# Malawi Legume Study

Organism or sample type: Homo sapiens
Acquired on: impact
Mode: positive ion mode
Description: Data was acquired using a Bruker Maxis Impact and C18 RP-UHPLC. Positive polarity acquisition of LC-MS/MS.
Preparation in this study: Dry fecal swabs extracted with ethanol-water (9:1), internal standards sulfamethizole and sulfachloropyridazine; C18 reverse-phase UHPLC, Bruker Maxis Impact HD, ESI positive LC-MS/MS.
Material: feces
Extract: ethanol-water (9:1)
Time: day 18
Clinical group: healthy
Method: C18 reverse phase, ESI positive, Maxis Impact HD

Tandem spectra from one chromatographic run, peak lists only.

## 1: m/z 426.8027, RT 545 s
m/z:89.057 ab:170 / m/z:90.976 ab:999 / m/z:120.991 ab:231 / m/z:165.088 ab:320 / m/z:176.083 ab:184
m/z:184.892 ab:238 / m/z:205.160 ab:258 / m/z:221.040 ab:204 / m/z:226.953 ab:292 / m/z:229.085 ab:231
m/z:235.130 ab:190 / m/z:253.109 ab:340 / m/z:258.997 ab:177 / m/z:289.217 ab:197 / m/z:317.260 ab:170
m/z:334.318 ab:177 / m/z:345.278 ab:177 / m/z:353.136 ab:170 / m/z:357.133 ab:285 / m/z:380.341 ab:258
m/z:411.372 ab:224 / m/z:425.222 ab:238

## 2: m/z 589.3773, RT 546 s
m/z:87.044 ab:58 / m/z:99.078 ab:24 / m/z:183.035 ab:26 / m/z:221.144 ab:26 / m/z:258.163 ab:23
m/z:262.087 ab:23 / m/z:273.176 ab:22 / m/z:285.810 ab:22 / m/z:309.117 ab:43 / m/z:346.794 ab:23
m/z:368.948 ab:24 / m/z:388.829 ab:22 / m/z:418.992 ab:23 / m/z:457.344 ab:26 / m/z:543.385 ab:23
m/z:555.758 ab:23 / m/z:585.365 ab:29 / m/z:585.765 ab:24 / m/z:586.448 ab:28 / m/z:587.269 ab:26
m/z:587.438 ab:35 / m/z:587.548 ab:999

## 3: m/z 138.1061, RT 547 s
m/z:123.090 ab:999

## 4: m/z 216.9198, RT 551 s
m/z:80.946 ab:999 / m/z:105.002 ab:174 / m/z:122.056 ab:238 / m/z:158.067 ab:156 / m/z:176.081 ab:247
m/z:176.103 ab:165 / m/z:188.125 ab:174 / m/z:215.130 ab:165

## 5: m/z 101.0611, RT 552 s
m/z:83.083 ab:999

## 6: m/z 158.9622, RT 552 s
m/z:90.975 ab:999 / m/z:131.081 ab:62

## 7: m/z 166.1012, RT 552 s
m/z:80.948 ab:13 / m/z:81.039 ab:21 / m/z:83.060 ab:17 / m/z:84.044 ab:62 / m/z:84.960 ab:15
m/z:85.039 ab:25 / m/z:105.092 ab:15 / m/z:107.070 ab:19 / m/z:108.050 ab:13 / m/z:109.076 ab:23
m/z:123.091 ab:50 / m/z:124.087 ab:729 / m/z:124.130 ab:29 / m/z:125.083 ab:113 / m/z:126.060 ab:15
m/z:126.112 ab:19 / m/z:147.094 ab:15 / m/z:148.086 ab:73 / m/z:149.095 ab:23 / m/z:150.996 ab:26
m/z:166.098 ab:999

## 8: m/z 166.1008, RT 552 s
m/z:80.946 ab:12 / m/z:81.041 ab:12 / m/z:83.061 ab:19 / m/z:84.042 ab:29 / m/z:107.058 ab:15
m/z:108.000 ab:24 / m/z:108.040 ab:14 / m/z:123.092 ab:21 / m/z:124.087 ab:685 / m/z:125.047 ab:22
m/z:125.074 ab:95 / m/z:126.074 ab:14 / m/z:127.050 ab:16 / m/z:137.109 ab:10 / m/z:148.089 ab:58
m/z:149.068 ab:17 / m/z:150.068 ab:23 / m/z:157.070 ab:29 / m/z:166.099 ab:999

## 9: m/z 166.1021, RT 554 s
m/z:80.947 ab:16 / m/z:83.060 ab:17 / m/z:84.043 ab:54 / m/z:85.024 ab:20 / m/z:107.058 ab:68
m/z:121.079 ab:36 / m/z:122.989 ab:28 / m/z:124.006 ab:23 / m/z:124.036 ab:16 / m/z:124.087 ab:999
m/z:125.069 ab:82 / m/z:125.089 ab:113 / m/z:148.084 ab:133 / m/z:151.045 ab:25

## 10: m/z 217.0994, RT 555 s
m/z:80.946 ab:999 / m/z:90.976 ab:746 / m/z:123.088 ab:582 / m/z:133.928 ab:268 / m/z:134.074 ab:343
m/z:173.049 ab:358 / m/z:174.101 ab:403 / m/z:176.110 ab:403 / m/z:177.111 ab:805 / m/z:201.098 ab:328

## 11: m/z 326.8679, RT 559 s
m/z:80.014 ab:91 / m/z:90.976 ab:999 / m/z:99.036 ab:80 / m/z:104.006 ab:94 / m/z:120.984 ab:85
m/z:123.079 ab:74 / m/z:126.026 ab:68 / m/z:147.000 ab:68 / m/z:152.965 ab:65 / m/z:158.965 ab:846
m/z:172.991 ab:68 / m/z:182.051 ab:94 / m/z:189.014 ab:74 / m/z:190.026 ab:68 / m/z:191.036 ab:77
m/z:195.971 ab:85 / m/z:197.077 ab:147 / m/z:201.128 ab:68 / m/z:221.110 ab:74 / m/z:264.902 ab:82
m/z:267.293 ab:77 / m/z:325.174 ab:136

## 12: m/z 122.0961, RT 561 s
m/z:100.945 ab:78 / m/z:122.097 ab:999
